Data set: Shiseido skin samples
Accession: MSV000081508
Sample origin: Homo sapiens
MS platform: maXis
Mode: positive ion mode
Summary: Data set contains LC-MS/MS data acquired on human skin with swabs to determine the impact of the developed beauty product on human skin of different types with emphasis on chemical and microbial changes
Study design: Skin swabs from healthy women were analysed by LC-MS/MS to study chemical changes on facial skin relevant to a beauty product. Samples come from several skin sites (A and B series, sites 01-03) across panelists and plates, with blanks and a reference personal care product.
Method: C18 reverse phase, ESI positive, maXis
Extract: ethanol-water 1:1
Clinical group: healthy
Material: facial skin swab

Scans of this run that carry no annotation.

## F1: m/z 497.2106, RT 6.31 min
[497.205 [100] / 293.126 [33] / 144.980 [31] / 275.117 [30] / 239.092 [25] / 323.085 [20] / 272.960 [17] / 380.859 [15] / 403.094 [15] / 258.139 [14] / 133.085 [14] / 485.168 [14] / 303.104 [13] / 453.520 [13]]

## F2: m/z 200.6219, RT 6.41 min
[167.023 [100] / 149.011 [62] / 131.001 [49] / 198.118 [35] / 169.029 [27] / 81.070 [26] / 86.973 [22] / 190.037 [22] / 111.121 [20] / 85.100 [19] / 95.086 [19] / 99.971 [17] / 182.982 [17] / 159.973 [15]]

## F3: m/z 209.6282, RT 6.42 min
[167.022 [100] / 198.117 [85] / 149.011 [78] / 97.103 [70] / 131.001 [66] / 137.132 [41] / 189.116 [38] / 185.036 [33] / 193.193 [30] / 200.114 [29] / 149.028 [27] / 127.074 [25] / 180.111 [24] / 172.031 [20]]

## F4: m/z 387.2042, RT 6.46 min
[148.061 [100] / 130.050 [76] / 239.237 [16] / 102.055 [14] / 131.052 [7] / 149.064 [6] / 387.203 [6] / 303.185 [4] / 368.288 [4] / 385.292 [3] / 95.086 [3] / 84.043 [3]]

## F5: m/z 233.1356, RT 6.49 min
[222.029 [100] / 198.120 [29] / 158.011 [26] / 186.004 [23] / 204.020 [23] / 140.000 [17] / 131.005 [15] / 149.011 [15] / 182.931 [14] / 182.105 [12] / 206.990 [12] / 196.223 [12] / 137.132 [12] / 167.993 [11]]

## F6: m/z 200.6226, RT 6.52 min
[167.022 [100] / 95.084 [63] / 131.004 [49] / 190.094 [45] / 180.946 [35] / 149.012 [34] / 100.992 [34] / 180.115 [34] / 156.053 [33] / 189.112 [31] / 112.990 [28] / 169.065 [23] / 198.225 [9]]

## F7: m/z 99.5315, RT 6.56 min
[88.023 [100] / 97.027 [59] / 79.018 [21] / 91.029 [19] / 98.026 [6]]

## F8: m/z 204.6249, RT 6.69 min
[167.023 [100] / 149.011 [29] / 131.003 [29] / 202.122 [24] / 121.102 [21] / 185.031 [16] / 193.115 [13] / 137.132 [11] / 150.012 [11] / 184.231 [9] / 184.112 [9] / 123.122 [8] / 111.078 [8] / 83.091 [7]]

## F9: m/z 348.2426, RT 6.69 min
[348.243 [100] / 311.192 [46] / 329.200 [27] / 223.049 [27] / 230.134 [20] / 293.176 [18] / 112.027 [11] / 167.023 [8] / 312.191 [6] / 313.197 [6] / 121.037 [4] / 330.205 [4] / 219.213 [4] / 111.080 [4]]

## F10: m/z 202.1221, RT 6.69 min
[202.121 [100] / 169.158 [83] / 149.014 [76] / 167.020 [66] / 130.999 [56] / 95.085 [47] / 103.021 [43] / 123.031 [43] / 111.124 [39] / 193.119 [35] / 182.974 [22] / 191.058 [20] / 131.047 [12] / 193.160 [4]]

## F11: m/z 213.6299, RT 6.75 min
[149.011 [100] / 167.024 [100] / 202.122 [56] / 130.999 [49] / 193.119 [40] / 169.158 [38] / 83.084 [27] / 135.113 [24] / 149.139 [22] / 79.053 [20] / 203.052 [20] / 153.023 [20] / 139.112 [18] / 211.127 [17]]

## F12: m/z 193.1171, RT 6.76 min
[167.023 [100] / 149.016 [90] / 130.999 [85] / 193.119 [71] / 169.160 [48] / 138.101 [40] / 111.070 [28] / 85.099 [27] / 149.131 [25] / 169.029 [24] / 135.119 [23] / 95.087 [22] / 119.005 [22] / 156.967 [21]]

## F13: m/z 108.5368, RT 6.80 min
[88.023 [100] / 80.013 [91] / 89.964 [73] / 106.144 [20]]

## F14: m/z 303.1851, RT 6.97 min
[303.185 [100] / 267.162 [20] / 285.178 [16] / 202.948 [5] / 121.065 [4] / 286.182 [4] / 285.282 [4] / 261.074 [3] / 301.135 [3] / 190.110 [3] / 251.181 [3] / 301.169 [3] / 268.167 [2] / 291.199 [1]]

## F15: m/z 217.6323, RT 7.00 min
[216.109 [100] / 178.118 [92] / 206.123 [80] / 130.997 [72] / 79.055 [62] / 105.070 [62] / 97.991 [53] / 98.001 [49] / 134.013 [47] / 149.017 [37] / 161.134 [34]]

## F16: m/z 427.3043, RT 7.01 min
[427.304 [100] / 325.202 [8] / 365.272 [8] / 159.044 [5] / 405.401 [5] / 368.896 [5] / 347.307 [4] / 411.295 [4] / 294.366 [4] / 425.329 [4] / 281.892 [4] / 343.218 [4] / 399.221 [4] / 425.277 [3]]

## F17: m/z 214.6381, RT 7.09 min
[167.023 [100] / 149.014 [62] / 131.003 [48] / 185.034 [48] / 212.134 [36] / 203.124 [24] / 172.024 [19] / 95.085 [17] / 137.135 [15] / 151.016 [13] / 168.020 [12] / 150.016 [11] / 193.949 [11] / 112.992 [10]]

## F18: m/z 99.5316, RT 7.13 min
[97.028 [100] / 88.023 [98] / 90.022 [34] / 79.017 [30] / 80.995 [19]]

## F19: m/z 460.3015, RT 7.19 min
[331.219 [100] / 295.193 [89] / 313.213 [76] / 457.355 [62] / 194.129 [55] / 310.929 [55] / 277.126 [53] / 272.886 [50] / 332.219 [48] / 99.109 [41] / 457.798 [40] / 283.250 [40] / 325.787 [39] / 268.261 [38]]

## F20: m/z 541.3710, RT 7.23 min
[541.368 [100] / 327.203 [7] / 499.001 [7] / 498.485 [5] / 507.996 [4] / 395.478 [4] / 327.404 [4] / 161.067 [4] / 498.662 [4] / 539.778 [4] / 523.416 [4] / 93.070 [3] / 376.206 [3] / 438.028 [3]]

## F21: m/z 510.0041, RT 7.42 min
[507.503 [100] / 498.485 [50] / 507.293 [23] / 507.663 [22] / 344.356 [21] / 490.789 [21] / 290.896 [20] / 414.481 [20] / 454.930 [19] / 507.184 [19] / 404.481 [18] / 334.859 [18] / 508.027 [17] / 471.803 [16]]

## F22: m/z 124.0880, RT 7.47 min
[124.086 [100] / 97.633 [2]]

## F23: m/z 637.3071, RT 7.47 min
[637.302 [100] / 581.247 [34] / 337.021 [20] / 431.721 [18] / 525.171 [15] / 582.249 [14] / 462.466 [13] / 634.439 [13] / 590.772 [12] / 101.059 [12] / 272.890 [12] / 551.636 [12] / 581.291 [11] / 469.227 [10]]

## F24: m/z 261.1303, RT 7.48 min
[261.132 [100] / 99.091 [3] / 237.903 [2]]

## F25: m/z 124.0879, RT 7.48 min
[124.088 [100] / 124.145 [12] / 123.092 [11]]

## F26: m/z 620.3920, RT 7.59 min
[617.416 [100] / 311.290 [67] / 127.113 [62] / 281.240 [56] / 499.312 [55] / 269.073 [52] / 277.129 [51] / 409.202 [50] / 283.251 [49] / 477.331 [49] / 599.756 [46] / 331.961 [46] / 317.094 [43] / 199.092 [42]]

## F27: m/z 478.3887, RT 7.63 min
[478.385 [100] / 283.264 [24] / 284.263 [7] / 453.014 [3] / 391.740 [3] / 260.096 [3] / 389.424 [2] / 111.121 [2] / 281.168 [2] / 475.235 [2] / 331.211 [2] / 459.122 [2] / 201.923 [2] / 437.216 [2]]

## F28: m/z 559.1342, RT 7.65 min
[559.127 [100] / 557.400 [39] / 502.121 [38] / 295.226 [32] / 392.150 [29] / 378.197 [28] / 435.024 [25] / 480.774 [25] / 270.244 [25] / 518.950 [25] / 224.910 [24] / 556.701 [24] / 234.181 [23] / 270.928 [23]]

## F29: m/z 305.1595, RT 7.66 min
[305.156 [100] / 263.906 [7] / 214.046 [6] / 303.147 [6] / 279.102 [4] / 259.746 [2]]

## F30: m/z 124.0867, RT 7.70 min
[124.087 [100] / 123.080 [20] / 124.036 [18] / 123.052 [7]]

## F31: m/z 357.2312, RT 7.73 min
[339.221 [100] / 340.228 [29] / 189.002 [19] / 239.067 [17] / 320.860 [17] / 293.134 [17] / 95.085 [16] / 262.918 [16] / 148.061 [15] / 339.396 [14] / 332.298 [13] / 306.892 [12] / 355.286 [12] / 321.204 [10]]

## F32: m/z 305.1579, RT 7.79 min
[305.157 [100] / 303.176 [10]]

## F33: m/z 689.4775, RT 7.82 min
[689.480 [100] / 668.116 [4] / 381.302 [4] / 227.164 [3] / 333.186 [3] / 335.178 [3] / 552.796 [3] / 618.691 [2] / 557.731 [2] / 384.338 [2] / 521.417 [2] / 686.380 [2] / 386.890 [2] / 405.213 [2]]

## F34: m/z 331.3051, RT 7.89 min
[218.947 [100] / 301.903 [94] / 155.901 [91] / 79.029 [90] / 248.029 [83] / 314.304 [74] / 245.233 [60] / 243.208 [55] / 117.067 [44] / 186.908 [19] / 225.980 [19]]

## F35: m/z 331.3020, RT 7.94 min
[331.301 [100] / 313.295 [60] / 221.243 [45] / 311.863 [43] / 111.117 [39] / 294.910 [31] / 329.197 [29] / 275.884 [19]]

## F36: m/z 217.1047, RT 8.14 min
[217.103 [100]]

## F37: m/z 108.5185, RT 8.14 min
[99.539 [100] / 100.010 [32] / 88.003 [20] / 89.059 [16]]

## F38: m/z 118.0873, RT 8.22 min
[118.088 [100] / 118.148 [27] / 118.387 [5]]

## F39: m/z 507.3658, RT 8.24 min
[507.371 [100] / 505.332 [20] / 237.114 [11] / 364.833 [11] / 209.202 [10] / 226.121 [10] / 313.251 [9] / 498.579 [9] / 422.808 [8] / 504.840 [8] / 421.782 [6] / 263.084 [3] / 416.805 [2]]

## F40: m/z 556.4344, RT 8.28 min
[556.431 [100] / 334.271 [26] / 398.865 [20] / 554.357 [17] / 270.248 [15] / 553.403 [15] / 247.002 [14] / 157.100 [14] / 95.083 [14] / 554.875 [14] / 364.285 [13] / 196.131 [13] / 263.901 [12] / 441.802 [12]]

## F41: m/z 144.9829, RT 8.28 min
[121.968 [100] / 144.980 [70] / 103.957 [25] / 131.951 [23] / 131.964 [16]]

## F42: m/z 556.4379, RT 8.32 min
[556.432 [100] / 95.084 [13] / 334.268 [11] / 553.890 [11] / 142.095 [11] / 493.776 [10] / 513.873 [9] / 166.089 [8] / 275.159 [8] / 246.254 [8] / 444.801 [8] / 454.804 [7] / 240.881 [7] / 149.135 [6]]

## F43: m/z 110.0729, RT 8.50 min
[110.073 [100] / 99.536 [38] / 82.069 [20]]

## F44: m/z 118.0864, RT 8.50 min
[118.089 [100] / 99.511 [41] / 100.508 [33]]

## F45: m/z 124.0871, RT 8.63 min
[124.087 [100] / 107.061 [2]]

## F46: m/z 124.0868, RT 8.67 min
[124.087 [100] / 84.059 [1]]

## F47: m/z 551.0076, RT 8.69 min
[529.506 [100] / 538.993 [88] / 460.803 [84] / 158.970 [80] / 537.006 [74] / 229.973 [71] / 466.758 [70] / 473.364 [66] / 528.971 [66] / 184.888 [61] / 527.995 [60] / 237.177 [54] / 549.229 [53] / 466.716 [52]]

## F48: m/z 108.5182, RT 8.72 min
[99.512 [100] / 89.000 [63] / 91.506 [49]]

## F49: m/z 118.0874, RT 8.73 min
[118.086 [100] / 109.063 [21]]

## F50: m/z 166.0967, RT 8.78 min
[124.092 [100] / 142.863 [30] / 138.176 [11]]

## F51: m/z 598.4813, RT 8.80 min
[598.478 [100] / 93.071 [34] / 184.120 [27] / 135.112 [25] / 119.089 [25] / 181.196 [23] / 554.450 [23] / 124.041 [22] / 380.282 [21] / 477.261 [20] / 334.279 [20] / 381.299 [18] / 372.225 [18] / 582.719 [17]]

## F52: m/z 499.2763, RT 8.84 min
[499.275 [100] / 284.816 [13] / 133.994 [9] / 101.058 [9] / 262.864 [9] / 185.893 [8] / 362.854 [7] / 437.314 [7] / 462.786 [7] / 423.150 [6] / 387.799 [6] / 191.900 [6] / 481.159 [5] / 283.258 [4]]

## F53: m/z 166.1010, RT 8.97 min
[166.103 [100] / 124.086 [55] / 149.089 [35] / 150.066 [16] / 107.057 [6]]

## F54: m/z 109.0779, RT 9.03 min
[99.510 [100] / 109.074 [85]]

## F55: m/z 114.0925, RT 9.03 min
[114.090 [100] / 97.394 [7]]

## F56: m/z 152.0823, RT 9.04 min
[133.927 [100]]

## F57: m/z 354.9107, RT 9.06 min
[240.915 [100] / 320.860 [70] / 353.209 [62] / 222.904 [50] / 339.878 [46] / 200.933 [44] / 288.855 [41] / 254.881 [38] / 257.042 [37] / 282.282 [31] / 216.924 [31] / 351.959 [29] / 241.220 [20] / 219.016 [17]]

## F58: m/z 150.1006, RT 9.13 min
[150.101 [100] / 109.074 [30] / 132.053 [19] / 117.962 [12] / 118.988 [4] / 80.944 [3]]

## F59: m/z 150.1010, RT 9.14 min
[133.087 [100] / 132.920 [78]]

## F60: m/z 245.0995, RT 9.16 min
[238.932 [100] / 187.034 [61] / 202.148 [25]]
